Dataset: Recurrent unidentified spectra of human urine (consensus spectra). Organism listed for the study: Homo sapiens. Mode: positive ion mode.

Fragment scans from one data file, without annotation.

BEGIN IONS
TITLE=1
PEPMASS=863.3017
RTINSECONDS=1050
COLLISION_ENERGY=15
53.0832 68
90.9100 60
178.2260 184
187.8399 64
282.0770 61
338.8090 63
341.3795 63
351.9442 68
385.1167 234
403.1273 493
471.1166 267
495.5376 61
501.1735 89
517.1385 117
543.1371 195
561.1484 468
687.2684 999
721.9274 78
END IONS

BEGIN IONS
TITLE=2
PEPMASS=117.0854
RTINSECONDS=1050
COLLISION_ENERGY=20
57.9351 19
75.9357 320
89.0905 23
93.9463 268
107.1011 20
111.9570 156
115.0547 25
117.0854 999
END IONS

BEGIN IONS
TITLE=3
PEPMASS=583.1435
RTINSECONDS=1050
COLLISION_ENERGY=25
194.0966 121
219.0391 256
237.1025 152
255.0549 90
268.0650 93
293.0606 438
311.0707 999
329.0368 680
329.0818 309
347.0475 823
365.0590 59
407.1676 88
443.1443 181
461.1546 268
486.1501 855
504.1609 659
529.1541 356
547.1663 374
END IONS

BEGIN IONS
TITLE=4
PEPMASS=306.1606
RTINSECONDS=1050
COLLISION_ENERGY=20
263.0576 6
306.1612 999
END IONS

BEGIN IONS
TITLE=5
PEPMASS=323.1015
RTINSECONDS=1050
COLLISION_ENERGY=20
165.0546 55
233.0692 71
277.0959 999
279.0909 54
END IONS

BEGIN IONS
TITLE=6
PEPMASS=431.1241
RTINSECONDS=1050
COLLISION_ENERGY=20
178.2272 87
191.9907 49
232.9972 244
251.0080 65
255.0766 57
255.1571 86
261.0424 54
291.0551 56
309.0649 58
315.0545 111
325.0957 62
343.0266 80
343.0496 51
371.0441 203
385.1171 370
403.1284 999
421.1395 81
431.1211 334
END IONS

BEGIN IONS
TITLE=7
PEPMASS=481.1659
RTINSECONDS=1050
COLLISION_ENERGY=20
103.0437 13
114.0664 13
122.8822 13
132.9071 14
178.2242 22
194.0962 28
237.1024 39
241.8490 13
245.0693 23
305.1010 37
305.1372 20
305.1570 20
323.0822 14
356.1363 15
361.1136 45
463.1216 26
463.1571 21
481.1657 999
END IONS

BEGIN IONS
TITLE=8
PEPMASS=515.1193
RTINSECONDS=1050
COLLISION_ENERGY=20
235.0635 110
236.0610 176
239.0221 258
253.0738 371
254.0716 120
263.0696 107
279.0531 999
280.0504 156
280.0616 202
292.9923 136
295.0957 126
339.0529 93
357.0645 142
381.0638 184
419.0645 89
437.0740 240
455.0847 332
456.0810 87
END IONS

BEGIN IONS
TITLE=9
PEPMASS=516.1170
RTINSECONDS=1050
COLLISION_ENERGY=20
117.0850 133
236.0607 592
238.0512 76
245.1147 68
254.0712 472
280.0504 999
293.9893 159
296.0455 113
340.0850 274
352.0729 81
354.0516 78
358.0455 113
368.0669 86
376.0724 103
396.0611 69
438.0731 167
456.0835 682
483.5568 69
END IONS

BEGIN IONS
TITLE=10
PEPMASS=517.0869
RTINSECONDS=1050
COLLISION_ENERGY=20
82.9474 47
209.8896 42
229.0010 133
242.9268 45
271.1141 54
295.9792 44
321.2649 43
324.0538 44
329.1277 53
339.0374 251
341.0536 999
347.0473 87
468.0602 45
517.0853 63
END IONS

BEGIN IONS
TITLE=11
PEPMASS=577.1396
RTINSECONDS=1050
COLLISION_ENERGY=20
359.0794 94
359.1171 63
360.0776 999
361.0860 58
401.1267 46
420.0979 94
432.0984 84
457.1176 78
517.1385 79
536.1098 379
END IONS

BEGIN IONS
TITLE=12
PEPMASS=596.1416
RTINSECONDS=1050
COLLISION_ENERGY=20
55.0674 56
81.9001 50
160.8546 52
178.2290 96
253.2958 48
323.0623 52
350.3207 50
356.2710 50
359.0791 71
360.0768 999
361.0829 95
404.3185 53
420.0976 112
432.0981 126
448.0944 63
536.1094 490
556.8950 60
571.6013 52
END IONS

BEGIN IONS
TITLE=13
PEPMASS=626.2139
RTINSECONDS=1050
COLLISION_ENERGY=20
227.0576 62
246.0659 88
288.0765 123
300.0765 52
358.0817 126
386.0771 307
403.0898 193
404.0884 999
END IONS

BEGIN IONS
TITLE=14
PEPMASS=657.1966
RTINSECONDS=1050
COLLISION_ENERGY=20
311.0698 163
353.0801 88
365.0804 85
381.0752 58
409.0702 71
425.1022 50
469.0913 999
470.0946 146
481.1641 498
482.1678 86
487.1019 577
488.1056 86
657.1952 41
END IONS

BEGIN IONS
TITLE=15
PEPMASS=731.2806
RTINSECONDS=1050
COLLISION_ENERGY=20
309.7141 45
361.0907 48
369.1524 59
385.1173 505
385.1474 72
403.0943 57
403.1277 999
427.1775 48
445.1386 126
471.1171 270
501.1302 75
543.1375 62
555.2479 997
561.1458 219
566.4957 41
687.4781 45
731.2811 175
END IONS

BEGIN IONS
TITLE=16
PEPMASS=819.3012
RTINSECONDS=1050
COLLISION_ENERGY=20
245.1150 575
421.1469 999
449.2173 109
467.2286 329
END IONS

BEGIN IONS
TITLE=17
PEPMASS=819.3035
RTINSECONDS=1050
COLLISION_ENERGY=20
245.1149 681
420.5179 40
421.1473 999
449.2172 114
467.2283 293
548.1203 41
END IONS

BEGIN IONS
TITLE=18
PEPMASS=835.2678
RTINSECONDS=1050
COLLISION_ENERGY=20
270.0851 41
349.0961 62
357.1013 80
363.1374 48
419.1008 48
437.1108 81
465.1944 148
483.2056 999
END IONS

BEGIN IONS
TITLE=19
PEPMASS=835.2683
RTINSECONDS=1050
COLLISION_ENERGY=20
357.1009 75
377.0916 131
419.1017 51
437.1116 154
465.1953 141
483.2053 999
END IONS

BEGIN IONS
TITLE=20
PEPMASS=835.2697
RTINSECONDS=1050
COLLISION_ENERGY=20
349.0963 55
357.1015 49
375.1118 45
437.1119 53
465.1960 106
483.2057 999
END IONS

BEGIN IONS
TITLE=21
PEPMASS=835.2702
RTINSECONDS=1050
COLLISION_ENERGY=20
270.0847 44
347.0802 41
349.0971 89
357.1015 88
437.1121 46
465.1948 115
483.2062 999
END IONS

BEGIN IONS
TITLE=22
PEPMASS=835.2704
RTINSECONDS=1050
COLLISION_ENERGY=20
349.0963 63
357.1010 101
465.1953 122
483.2054 999
END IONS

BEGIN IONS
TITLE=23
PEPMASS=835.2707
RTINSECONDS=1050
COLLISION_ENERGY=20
245.1157 41
270.0849 55
349.0958 100
357.1013 102
363.1370 49
377.0910 159
419.1019 63
437.1121 158
465.1957 100
483.2063 999
END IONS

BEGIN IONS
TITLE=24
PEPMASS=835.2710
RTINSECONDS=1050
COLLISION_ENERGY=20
57.9468 40
245.1165 46
270.0861 53
347.0800 43
357.1023 40
465.1961 120
483.1662 49
483.2064 999
755.0527 42
END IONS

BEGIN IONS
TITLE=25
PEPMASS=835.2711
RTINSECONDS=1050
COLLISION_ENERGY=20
349.0969 71
357.1018 45
437.1121 68
483.2065 999
END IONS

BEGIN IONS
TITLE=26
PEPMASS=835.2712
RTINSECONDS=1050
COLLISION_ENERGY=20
261.0803 57
270.0854 60
349.0968 92
357.1038 46
363.1386 43
465.1967 157
483.2066 999
END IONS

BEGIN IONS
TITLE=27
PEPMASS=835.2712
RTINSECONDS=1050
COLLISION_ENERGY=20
261.0809 43
270.0849 54
349.0960 119
357.1021 100
363.1378 56
437.1131 67
465.1961 143
483.2063 999
END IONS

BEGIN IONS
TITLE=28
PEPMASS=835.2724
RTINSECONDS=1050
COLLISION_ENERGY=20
245.1152 61
347.0820 44
349.0975 55
357.1023 49
419.1035 41
437.1147 69
465.1950 69
483.2062 999
498.8763 40
END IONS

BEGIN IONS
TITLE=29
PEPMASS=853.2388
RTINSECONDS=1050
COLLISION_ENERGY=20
235.0632 72
239.0216 190
245.1153 103
249.0166 81
253.0741 409
263.0685 178
267.0964 95
279.0527 999
280.0610 272
339.0726 81
351.0735 65
353.0527 88
375.0727 108
419.0637 93
437.0736 329
455.0848 601
483.1688 188
501.1792 579
END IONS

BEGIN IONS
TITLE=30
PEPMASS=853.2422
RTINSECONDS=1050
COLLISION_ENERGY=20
239.0216 189
253.0735 524
262.0375 80
276.0894 91
277.0525 78
279.0529 999
280.0606 243
319.0633 88
321.0636 567
322.0712 662
351.0743 142
353.0528 125
375.0736 88
395.0640 923
437.0754 455
455.0853 911
483.1676 151
501.1785 419
END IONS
